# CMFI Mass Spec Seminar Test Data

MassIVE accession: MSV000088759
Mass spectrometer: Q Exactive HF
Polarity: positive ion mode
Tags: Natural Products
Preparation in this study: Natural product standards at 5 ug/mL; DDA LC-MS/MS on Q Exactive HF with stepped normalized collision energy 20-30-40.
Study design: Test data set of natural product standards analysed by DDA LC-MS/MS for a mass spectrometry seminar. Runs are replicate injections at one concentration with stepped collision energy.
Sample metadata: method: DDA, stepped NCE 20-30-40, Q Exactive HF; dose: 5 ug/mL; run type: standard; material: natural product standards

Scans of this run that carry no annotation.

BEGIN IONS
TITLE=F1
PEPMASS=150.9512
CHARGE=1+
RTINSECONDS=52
61.011 64
72.938 15
73.047 65
90.948 8
91.058 100
120.941 21
128.020 6
135.928 11
138.951 16
150.951 20
END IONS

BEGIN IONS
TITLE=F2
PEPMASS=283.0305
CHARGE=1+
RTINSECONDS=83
57.071 7
73.029 6
89.060 7
124.007 5
195.777 6
219.962 18
267.000 14
268.978 100
END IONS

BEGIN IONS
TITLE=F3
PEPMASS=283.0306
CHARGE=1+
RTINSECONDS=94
60.972 7
83.086 8
89.060 45
219.962 23
267.000 14
268.978 100
END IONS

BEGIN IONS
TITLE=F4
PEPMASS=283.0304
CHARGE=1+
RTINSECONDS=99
57.071 8
77.929 8
87.901 9
89.060 28
231.107 9
267.001 22
268.978 100
END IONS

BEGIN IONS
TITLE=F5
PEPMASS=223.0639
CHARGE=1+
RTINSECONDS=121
81.927 47
91.058 54
180.093 69
191.969 94
195.118 87
207.033 58
220.929 92
223.064 100
END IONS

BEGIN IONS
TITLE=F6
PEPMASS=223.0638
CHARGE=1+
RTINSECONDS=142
55.055 17
68.054 17
91.057 20
154.027 18
163.211 19
191.967 26
209.012 22
218.024 100
223.063 61
END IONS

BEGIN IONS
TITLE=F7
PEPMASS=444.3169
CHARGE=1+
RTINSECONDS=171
57.070 6
74.097 100
217.775 15
217.800 13
303.325 11
END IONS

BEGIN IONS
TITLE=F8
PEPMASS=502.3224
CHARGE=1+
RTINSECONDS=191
68.991 6
74.097 100
95.035 6
159.050 6
199.985 6
217.939 20
303.336 11
434.158 6
END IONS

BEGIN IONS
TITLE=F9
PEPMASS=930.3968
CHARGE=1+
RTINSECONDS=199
186.050 21
186.110 3
204.054 3
212.029 20
216.895 22
230.040 59
298.175 3
303.341 6
340.113 100
502.015 3
END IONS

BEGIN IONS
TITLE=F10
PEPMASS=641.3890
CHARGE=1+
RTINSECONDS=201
57.071 5
74.097 100
89.060 5
133.086 3
217.173 7
217.200 7
303.324 3
415.254 12
488.344 12
495.180 3
END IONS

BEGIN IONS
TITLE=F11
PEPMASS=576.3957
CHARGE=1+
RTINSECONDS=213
57.070 8
74.097 100
89.060 7
94.101 4
203.935 4
208.193 4
217.216 12
217.242 12
367.122 4
423.984 5
END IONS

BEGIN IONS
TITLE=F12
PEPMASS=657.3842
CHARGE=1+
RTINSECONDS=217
74.097 100
89.060 55
133.086 40
177.112 22
216.758 34
303.335 10
459.279 39
504.336 40
532.367 11
640.468 5
END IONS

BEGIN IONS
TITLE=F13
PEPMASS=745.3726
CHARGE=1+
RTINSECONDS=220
144.081 28
212.128 16
224.128 3
355.201 100
END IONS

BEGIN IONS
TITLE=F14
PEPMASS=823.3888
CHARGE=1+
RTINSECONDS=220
144.081 30
194.115 2
212.128 14
224.892 3
355.201 100
412.886 2
435.928 2
500.813 3
END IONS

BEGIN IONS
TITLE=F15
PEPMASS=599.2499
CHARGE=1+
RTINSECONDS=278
216.856 21
234.127 5
303.323 5
331.143 4
394.155 6
406.155 9
466.178 21
471.179 9
555.223 19
599.250 100
END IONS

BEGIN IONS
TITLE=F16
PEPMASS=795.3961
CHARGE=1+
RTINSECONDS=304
127.941 5
339.171 10
422.218 7
437.246 7
469.239 7
490.295 6
704.353 18
736.381 7
795.396 100
END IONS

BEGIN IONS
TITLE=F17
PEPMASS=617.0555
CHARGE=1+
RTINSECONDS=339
219.802 6
307.008 33
319.008 3
335.003 13
337.018 28
353.014 100
362.998 38
381.009 56
404.021 5
589.054 3
END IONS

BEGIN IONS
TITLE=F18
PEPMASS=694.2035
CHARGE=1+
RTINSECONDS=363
93.971 5
98.006 4
138.052 8
199.110 5
303.169 5
303.335 17
329.010 10
368.017 6
386.030 100
559.879 5
END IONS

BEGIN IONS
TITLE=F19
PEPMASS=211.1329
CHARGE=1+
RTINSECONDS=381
70.066 11
71.050 13
86.097 13
111.044 14
123.081 100
125.096 15
151.112 15
153.091 81
193.122 10
211.131 66
END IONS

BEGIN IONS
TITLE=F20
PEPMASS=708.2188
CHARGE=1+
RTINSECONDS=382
220.099 4
303.168 8
325.014 11
329.010 66
331.163 14
368.019 11
370.034 7
400.045 100
571.541 4
676.195 7
END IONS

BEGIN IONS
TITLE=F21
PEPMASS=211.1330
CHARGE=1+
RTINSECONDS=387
70.066 11
71.050 14
86.097 13
111.044 21
123.080 100
125.096 20
151.112 14
153.091 79
193.158 9
211.131 68
END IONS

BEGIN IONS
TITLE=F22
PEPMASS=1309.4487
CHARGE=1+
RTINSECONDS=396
181.133 33
209.128 26
291.170 100
301.035 91
303.031 78
383.039 88
385.037 67
426.081 34
636.218 42
638.216 37
END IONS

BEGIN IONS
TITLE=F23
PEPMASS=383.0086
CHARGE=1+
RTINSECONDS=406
51.985 6
162.122 6
313.987 16
341.982 32
355.961 52
359.993 100
360.041 9
362.195 6
END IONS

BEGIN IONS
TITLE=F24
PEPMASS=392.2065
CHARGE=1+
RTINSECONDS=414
57.071 10
69.034 7
74.097 100
165.055 13
181.049 23
251.091 12
319.117 19
END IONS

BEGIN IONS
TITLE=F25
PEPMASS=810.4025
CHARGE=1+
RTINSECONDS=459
100.076 8
303.326 8
328.162 4
350.144 5
396.225 8
543.293 33
588.317 16
610.297 8
724.406 13
742.414 100
END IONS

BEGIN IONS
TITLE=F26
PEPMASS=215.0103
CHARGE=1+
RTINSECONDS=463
74.097 9
90.948 6
113.964 6
118.943 6
136.952 6
141.000 7
142.004 6
171.992 5
199.987 9
215.010 100
END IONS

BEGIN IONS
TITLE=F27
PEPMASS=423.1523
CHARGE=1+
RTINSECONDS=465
115.955 4
208.972 4
234.931 5
261.040 5
307.104 10
412.481 4
423.153 100
END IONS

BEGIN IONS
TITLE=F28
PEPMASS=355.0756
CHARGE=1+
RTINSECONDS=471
69.034 99
91.058 6
165.055 100
216.774 35
217.007 68
259.054 5
287.049 44
303.313 7
340.043 6
355.073 19
END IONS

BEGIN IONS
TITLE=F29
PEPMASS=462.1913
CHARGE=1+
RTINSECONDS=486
57.071 10
74.097 100
107.049 17
227.071 2
255.065 80
389.102 68
END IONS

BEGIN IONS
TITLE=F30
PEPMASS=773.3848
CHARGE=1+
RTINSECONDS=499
64.041 6
64.892 5
247.106 8
297.125 6
373.973 6
388.211 5
419.228 51
602.294 15
696.665 6
773.384 100
END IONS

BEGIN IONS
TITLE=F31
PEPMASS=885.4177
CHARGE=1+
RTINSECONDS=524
74.097 100
105.034 34
122.060 28
217.816 26
286.108 6
END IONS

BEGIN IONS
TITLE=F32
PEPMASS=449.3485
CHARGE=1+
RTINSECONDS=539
57.071 11
74.097 96
209.129 3
292.202 3
293.186 5
302.186 8
376.259 100
449.348 2
END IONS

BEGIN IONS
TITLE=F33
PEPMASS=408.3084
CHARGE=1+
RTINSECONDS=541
74.097 18
90.860 7
92.060 7
218.786 27
303.312 7
322.167 7
408.308 100
END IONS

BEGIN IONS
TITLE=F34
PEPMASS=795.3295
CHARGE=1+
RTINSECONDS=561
294.142 11
391.195 18
413.179 6
460.216 8
474.201 10
541.243 5
584.284 18
630.288 15
727.342 100
749.322 5
END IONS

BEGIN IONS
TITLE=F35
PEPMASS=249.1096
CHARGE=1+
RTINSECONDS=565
179.085 11
193.101 19
206.109 50
207.117 14
216.094 14
219.081 20
221.096 11
221.132 57
231.117 22
234.103 100
END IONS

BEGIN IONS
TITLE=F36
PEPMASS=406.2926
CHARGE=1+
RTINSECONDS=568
74.097 12
235.851 6
303.318 16
406.294 100
END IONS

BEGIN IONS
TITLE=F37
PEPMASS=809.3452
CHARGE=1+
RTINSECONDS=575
294.141 7
405.211 14
427.193 6
474.209 7
513.247 4
541.245 6
584.284 14
630.289 14
741.358 100
763.341 6
END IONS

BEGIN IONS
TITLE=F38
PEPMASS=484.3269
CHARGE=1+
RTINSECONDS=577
57.071 10
74.097 100
141.980 4
148.118 4
207.756 5
303.339 5
444.257 4
END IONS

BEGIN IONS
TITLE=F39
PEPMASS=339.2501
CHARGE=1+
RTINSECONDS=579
57.925 5
303.332 9
324.052 11
339.251 100
END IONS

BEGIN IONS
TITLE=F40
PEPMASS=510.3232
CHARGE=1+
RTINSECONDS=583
57.071 10
74.097 100
303.331 7
339.053 5
END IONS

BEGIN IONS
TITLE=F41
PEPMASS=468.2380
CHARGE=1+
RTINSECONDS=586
51.907 6
51.938 5
57.071 11
72.991 6
74.097 100
146.178 6
216.976 39
277.923 6
303.323 15
END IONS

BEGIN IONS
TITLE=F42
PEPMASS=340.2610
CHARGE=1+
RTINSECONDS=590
52.977 2
57.071 11
74.097 100
98.985 41
155.047 4
END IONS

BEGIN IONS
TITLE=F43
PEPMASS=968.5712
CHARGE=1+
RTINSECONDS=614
180.063 32
195.063 37
217.223 22
345.204 47
459.271 16
489.282 66
502.277 64
811.501 28
936.551 22
968.571 100
END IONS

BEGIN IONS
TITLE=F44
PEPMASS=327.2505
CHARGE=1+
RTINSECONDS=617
62.982 2
77.006 11
81.071 2
89.060 2
90.977 4
95.016 28
118.032 3
218.071 9
303.324 4
327.250 100
END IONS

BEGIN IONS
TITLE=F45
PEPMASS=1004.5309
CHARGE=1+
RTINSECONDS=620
174.050 13
209.042 14
213.037 14
214.045 15
345.202 9
397.234 28
409.235 23
429.261 23
636.312 19
936.544 100
END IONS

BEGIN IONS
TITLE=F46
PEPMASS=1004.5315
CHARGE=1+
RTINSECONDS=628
174.050 12
209.042 11
213.037 16
214.045 16
397.233 30
409.236 30
429.260 25
607.395 14
636.309 22
936.545 100
END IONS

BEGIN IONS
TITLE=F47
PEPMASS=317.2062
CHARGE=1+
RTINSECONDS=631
62.982 98
69.070 4
97.854 4
104.993 11
216.939 28
303.320 7
317.207 100
END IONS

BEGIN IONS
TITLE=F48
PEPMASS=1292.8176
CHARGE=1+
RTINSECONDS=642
136.088 5
561.374 3
575.386 4
646.426 4
1084.748 12
1112.740 24
1134.725 42
1196.834 5
1206.826 6
1224.831 100
END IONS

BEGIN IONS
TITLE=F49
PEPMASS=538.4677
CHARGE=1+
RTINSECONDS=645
55.081 2
57.070 9
74.097 100
129.987 5
134.949 2
159.998 5
281.294 3
282.276 14
283.284 16
442.384 2
END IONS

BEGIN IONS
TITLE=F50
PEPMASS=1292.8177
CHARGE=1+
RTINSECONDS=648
136.087 4
575.387 4
646.422 5
787.535 4
1084.746 10
1112.743 22
1134.723 40
1196.825 4
1206.829 6
1224.831 100
END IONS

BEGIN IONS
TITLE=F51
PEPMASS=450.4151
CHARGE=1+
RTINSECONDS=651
57.071 12
74.097 100
303.312 3
END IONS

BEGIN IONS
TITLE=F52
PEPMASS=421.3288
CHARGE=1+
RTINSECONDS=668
62.991 4
74.097 22
75.985 3
303.336 12
421.328 100
END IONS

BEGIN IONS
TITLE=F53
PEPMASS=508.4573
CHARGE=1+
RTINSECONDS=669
57.071 11
74.097 100
89.059 3
89.891 3
137.971 3
162.146 3
216.780 19
303.334 5
367.801 3
END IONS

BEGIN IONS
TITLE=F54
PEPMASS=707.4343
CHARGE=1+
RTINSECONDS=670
197.855 5
207.228 5
314.823 7
443.274 12
461.285 11
483.311 9
675.408 100
689.393 8
707.430 79
END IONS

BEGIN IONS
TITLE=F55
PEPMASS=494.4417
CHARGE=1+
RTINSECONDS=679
57.071 12
60.923 3
72.032 3
74.097 100
100.103 3
218.788 13
235.134 3
261.176 3
303.326 4
318.794 3
END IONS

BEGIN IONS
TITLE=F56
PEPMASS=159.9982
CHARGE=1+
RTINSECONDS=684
120.056 36
132.045 4
133.064 9
138.066 13
159.998 100
END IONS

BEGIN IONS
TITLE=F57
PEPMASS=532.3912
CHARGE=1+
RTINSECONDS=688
50.073 2
57.071 13
69.068 2
74.097 100
218.048 14
227.802 3
249.813 3
303.337 4
456.557 3
532.384 9
END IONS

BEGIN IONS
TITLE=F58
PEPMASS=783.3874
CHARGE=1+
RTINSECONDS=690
299.158 7
479.296 4
495.269 20
513.280 22
517.250 4
535.263 21
697.387 8
715.400 100
715.544 4
737.383 54
END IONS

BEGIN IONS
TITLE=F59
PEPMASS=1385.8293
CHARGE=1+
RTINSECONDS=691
443.277 2
461.287 14
479.297 12
501.318 5
581.381 5
599.392 4
657.397 4
675.407 43
693.417 100
END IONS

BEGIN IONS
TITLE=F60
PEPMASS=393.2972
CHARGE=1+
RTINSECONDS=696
218.000 18
254.884 8
281.171 11
393.298 100
END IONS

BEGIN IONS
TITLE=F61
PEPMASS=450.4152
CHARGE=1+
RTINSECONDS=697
57.071 13
74.097 100
187.973 5
216.888 20
216.913 13
303.315 6
303.347 9
443.725 5
END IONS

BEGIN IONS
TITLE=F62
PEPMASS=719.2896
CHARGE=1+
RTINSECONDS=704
295.045 17
296.052 32
417.116 15
446.120 18
504.161 13
573.231 39
574.241 100
659.266 43
660.278 75
719.289 48
END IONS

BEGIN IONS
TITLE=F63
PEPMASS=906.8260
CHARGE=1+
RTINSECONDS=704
74.097 4
90.977 45
137.005 3
158.964 53
208.085 3
218.762 11
226.952 100
294.942 5
362.925 23
430.915 9
END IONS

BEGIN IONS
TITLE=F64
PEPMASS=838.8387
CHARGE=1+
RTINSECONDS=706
90.977 57
139.084 2
158.964 53
226.926 4
226.952 100
255.010 2
294.940 7
362.928 17
430.914 5
688.110 2
END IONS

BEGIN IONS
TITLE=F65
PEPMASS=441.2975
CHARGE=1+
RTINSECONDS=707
64.978 6
90.977 6
129.987 13
154.063 4
177.805 5
224.972 7
315.158 11
336.994 4
400.904 4
441.297 100
END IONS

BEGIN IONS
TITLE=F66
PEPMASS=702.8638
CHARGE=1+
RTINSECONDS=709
90.977 75
125.096 3
158.964 58
219.744 4
226.951 100
279.194 2
362.923 3
END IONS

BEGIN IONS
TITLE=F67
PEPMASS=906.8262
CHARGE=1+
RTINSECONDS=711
74.097 3
90.977 40
158.964 49
226.951 100
294.938 5
362.926 22
391.816 2
430.914 10
490.845 2
810.547 2
END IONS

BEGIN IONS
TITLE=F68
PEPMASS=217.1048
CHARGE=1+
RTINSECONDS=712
62.982 12
80.948 52
90.977 14
217.104 100
END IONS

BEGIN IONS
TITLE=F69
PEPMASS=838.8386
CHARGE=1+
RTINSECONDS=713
90.977 44
158.964 51
218.186 5
218.212 3
226.952 100
294.939 6
362.926 18
430.913 6
END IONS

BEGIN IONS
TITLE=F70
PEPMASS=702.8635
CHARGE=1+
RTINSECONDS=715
74.097 2
90.977 72
158.964 65
219.748 3
226.951 100
294.938 3
362.926 5
END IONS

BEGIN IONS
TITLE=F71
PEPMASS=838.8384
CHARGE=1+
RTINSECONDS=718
90.977 47
158.964 51
226.951 100
294.937 7
303.344 3
362.926 19
430.912 4
END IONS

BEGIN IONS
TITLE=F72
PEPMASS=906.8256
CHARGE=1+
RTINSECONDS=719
90.977 46
158.964 48
217.049 7
217.074 3
226.952 100
294.938 5
362.926 21
430.913 8
END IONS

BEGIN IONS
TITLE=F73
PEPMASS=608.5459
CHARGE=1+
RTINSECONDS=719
57.071 14
64.978 6
74.097 100
224.973 4
328.081 5
383.141 4
384.144 4
439.200 5
440.206 8
496.267 10
END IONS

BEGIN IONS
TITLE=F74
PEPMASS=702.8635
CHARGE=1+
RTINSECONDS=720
74.097 3
90.977 68
158.964 59
226.951 100
294.939 2
362.925 8
END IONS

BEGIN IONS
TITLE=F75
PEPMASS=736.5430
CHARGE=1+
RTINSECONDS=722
57.071 12
74.097 100
327.079 2
383.141 4
439.202 7
495.265 10
551.329 5
607.394 4
END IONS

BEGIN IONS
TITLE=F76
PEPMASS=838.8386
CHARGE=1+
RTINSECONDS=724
90.977 48
158.964 50
218.185 3
218.211 3
226.951 100
294.939 5
362.926 18
430.914 5
END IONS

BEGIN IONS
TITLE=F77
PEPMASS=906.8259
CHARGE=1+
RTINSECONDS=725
90.977 43
158.964 46
226.952 100
294.940 4
362.927 23
430.914 7
END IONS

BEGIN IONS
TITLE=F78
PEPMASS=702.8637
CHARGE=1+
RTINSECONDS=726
74.097 2
90.977 68
158.964 58
226.952 100
294.939 3
362.925 6
END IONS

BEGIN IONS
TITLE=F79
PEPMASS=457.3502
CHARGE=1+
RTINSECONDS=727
74.098 7
252.967 7
254.754 6
303.322 14
457.353 100
END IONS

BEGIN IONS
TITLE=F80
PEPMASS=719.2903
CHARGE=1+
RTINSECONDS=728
295.044 20
296.052 29
417.117 13
446.119 14
573.235 36
574.241 100
633.246 14
659.267 41
660.277 80
719.291 39
END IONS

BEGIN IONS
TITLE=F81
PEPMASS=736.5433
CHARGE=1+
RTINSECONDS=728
57.070 11
74.097 100
90.977 7
217.807 17
226.952 6
357.738 3
439.203 6
495.264 10
551.321 5
607.391 4
END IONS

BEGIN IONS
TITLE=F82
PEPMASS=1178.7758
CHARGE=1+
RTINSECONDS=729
90.977 26
158.964 38
164.102 2
226.951 100
294.939 5
362.925 27
430.913 29
498.903 5
566.886 3
672.482 2
END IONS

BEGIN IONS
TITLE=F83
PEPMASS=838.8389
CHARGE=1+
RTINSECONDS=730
90.977 50
158.964 50
226.951 100
294.938 6
303.315 3
362.926 19
430.913 5
END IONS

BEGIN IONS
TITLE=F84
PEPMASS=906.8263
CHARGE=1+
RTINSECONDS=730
90.977 40
158.964 43
226.952 100
294.938 6
362.926 22
430.912 7
END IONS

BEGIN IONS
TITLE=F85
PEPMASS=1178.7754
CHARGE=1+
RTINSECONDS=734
90.977 28
158.964 40
226.951 100
294.940 4
362.927 30
430.914 34
498.900 7
566.886 4
1005.846 2
1049.733 2
END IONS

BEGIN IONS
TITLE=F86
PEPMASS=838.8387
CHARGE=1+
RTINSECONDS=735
90.977 41
158.964 47
226.951 100
294.940 6
362.927 18
430.913 6
END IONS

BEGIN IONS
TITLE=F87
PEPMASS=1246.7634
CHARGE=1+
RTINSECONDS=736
90.977 24
158.964 30
217.183 9
217.209 5
226.951 100
294.937 6
362.926 32
430.913 34
498.897 7
566.898 5
END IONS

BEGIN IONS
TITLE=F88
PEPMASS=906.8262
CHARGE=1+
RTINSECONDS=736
90.977 42
158.964 46
218.206 5
226.952 100
294.938 5
362.926 19
430.914 8
END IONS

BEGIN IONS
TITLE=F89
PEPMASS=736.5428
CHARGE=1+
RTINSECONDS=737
57.070 12
74.097 100
90.977 15
158.964 10
226.951 9
303.338 10
383.142 7
439.204 6
495.263 5
509.955 5
END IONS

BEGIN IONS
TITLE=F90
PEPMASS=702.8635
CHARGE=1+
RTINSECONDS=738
90.977 64
158.964 56
226.951 100
294.939 3
362.927 5
END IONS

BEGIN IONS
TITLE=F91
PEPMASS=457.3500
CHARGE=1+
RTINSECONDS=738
53.001 4
64.978 4
182.009 4
184.889 9
184.980 6
218.774 18
457.351 100
END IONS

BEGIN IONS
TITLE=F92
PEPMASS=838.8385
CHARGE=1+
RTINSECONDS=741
90.977 46
158.964 48
226.951 100
294.940 5
362.926 16
430.914 5
END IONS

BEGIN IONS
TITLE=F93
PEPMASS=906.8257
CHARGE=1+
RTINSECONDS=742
90.977 42
158.964 49
218.207 4
226.951 100
294.939 6
362.926 23
430.914 9
END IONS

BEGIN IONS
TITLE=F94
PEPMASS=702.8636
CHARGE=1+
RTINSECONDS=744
90.977 71
158.964 62
226.952 100
294.939 2
362.925 5
END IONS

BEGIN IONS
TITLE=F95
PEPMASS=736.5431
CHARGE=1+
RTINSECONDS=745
57.071 13
70.992 6
74.097 100
75.000 6
90.977 17
158.963 9
226.952 14
495.266 8
611.120 6
END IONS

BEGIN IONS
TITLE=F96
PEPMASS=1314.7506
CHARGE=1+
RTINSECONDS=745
90.977 14
158.964 31
226.951 100
294.939 6
362.927 30
430.915 34
498.899 10
566.889 9
821.252 3
END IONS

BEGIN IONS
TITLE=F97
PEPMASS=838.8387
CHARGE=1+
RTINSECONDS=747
90.977 50
158.964 50
220.758 2
226.951 100
294.940 5
362.926 19
430.915 6
END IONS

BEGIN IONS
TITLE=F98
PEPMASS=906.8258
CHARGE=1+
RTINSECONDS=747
90.977 47
158.964 51
226.951 100
294.938 6
303.338 3
362.926 20
430.914 9
END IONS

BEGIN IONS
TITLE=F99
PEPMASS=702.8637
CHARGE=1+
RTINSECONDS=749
90.977 69
158.964 64
226.951 100
294.940 2
362.927 5
END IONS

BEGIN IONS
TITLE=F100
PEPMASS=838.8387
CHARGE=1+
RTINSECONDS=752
90.977 48
158.964 47
226.951 100
294.939 5
362.926 16
430.912 5
END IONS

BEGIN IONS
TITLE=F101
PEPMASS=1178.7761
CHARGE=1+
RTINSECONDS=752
90.977 22
158.964 34
226.951 100
294.939 7
303.334 4
362.926 27
430.914 26
498.899 7
566.887 3
END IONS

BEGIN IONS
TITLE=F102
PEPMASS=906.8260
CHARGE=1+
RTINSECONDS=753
90.977 49
158.964 50
226.952 100
294.937 5
362.926 20
430.914 8
END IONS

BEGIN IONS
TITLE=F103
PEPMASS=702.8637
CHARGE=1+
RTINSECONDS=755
90.977 63
158.964 57
226.951 100
294.939 2
362.926 6
END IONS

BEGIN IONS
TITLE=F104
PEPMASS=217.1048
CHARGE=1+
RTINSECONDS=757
62.983 13
80.948 52
90.977 15
125.954 3
172.059 3
217.105 100
END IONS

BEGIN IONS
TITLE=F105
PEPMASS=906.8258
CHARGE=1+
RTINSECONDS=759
90.977 47
158.964 50
226.951 100
294.939 6
362.926 20
430.915 7
END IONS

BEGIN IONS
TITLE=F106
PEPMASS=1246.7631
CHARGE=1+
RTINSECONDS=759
90.977 20
158.964 31
218.776 5
226.951 100
294.937 6
362.926 26
430.913 33
430.979 2
498.903 8
566.889 5
END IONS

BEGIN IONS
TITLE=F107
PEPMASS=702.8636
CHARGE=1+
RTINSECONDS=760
90.977 74
158.964 64
226.951 100
294.939 3
362.926 4
END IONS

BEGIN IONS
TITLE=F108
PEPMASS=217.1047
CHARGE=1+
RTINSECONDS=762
53.892 3
59.920 3
60.916 2
62.982 10
80.948 51
90.977 13
172.059 6
209.106 3
217.104 100
END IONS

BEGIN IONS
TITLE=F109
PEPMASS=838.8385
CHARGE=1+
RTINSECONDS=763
90.977 47
158.964 50
226.951 100
294.939 5
362.926 18
430.913 5
END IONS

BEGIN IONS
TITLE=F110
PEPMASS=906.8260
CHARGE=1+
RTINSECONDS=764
90.977 42
158.964 46
226.952 100
294.940 5
303.323 3
362.926 19
430.913 8
END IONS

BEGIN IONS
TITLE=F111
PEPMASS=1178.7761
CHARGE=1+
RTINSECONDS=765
90.977 25
158.964 39
226.951 100
294.939 7
362.926 28
430.914 33
498.900 7
566.889 3
END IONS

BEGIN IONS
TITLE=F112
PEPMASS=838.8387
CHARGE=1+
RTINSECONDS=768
90.977 55
158.964 56
226.952 100
294.938 5
362.926 18
430.914 6
END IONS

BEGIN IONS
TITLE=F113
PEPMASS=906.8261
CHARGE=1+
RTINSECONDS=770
90.977 44
158.964 47
226.952 100
294.939 6
362.926 20
430.914 8
END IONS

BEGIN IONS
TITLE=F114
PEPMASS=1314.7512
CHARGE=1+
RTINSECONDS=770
90.977 17
158.964 32
226.951 100
294.938 7
303.328 5
362.926 29
430.913 26
498.901 11
566.885 7
702.859 2
END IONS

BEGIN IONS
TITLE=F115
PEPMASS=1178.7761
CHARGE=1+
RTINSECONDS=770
90.977 25
158.964 38
226.952 100
294.938 7
303.328 5
362.926 31
430.914 32
498.901 7
566.884 3
END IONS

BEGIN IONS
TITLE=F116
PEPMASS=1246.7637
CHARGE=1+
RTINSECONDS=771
90.977 24
158.964 32
226.952 100
294.939 8
303.329 4
362.926 29
430.914 29
498.902 8
566.885 4
END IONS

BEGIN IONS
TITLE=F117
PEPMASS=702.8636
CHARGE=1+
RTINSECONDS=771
90.977 61
158.964 59
226.951 100
294.939 3
362.926 5
END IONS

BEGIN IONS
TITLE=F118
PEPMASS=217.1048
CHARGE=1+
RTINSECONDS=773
59.010 3
62.982 11
80.948 58
90.977 13
172.058 3
217.105 100
END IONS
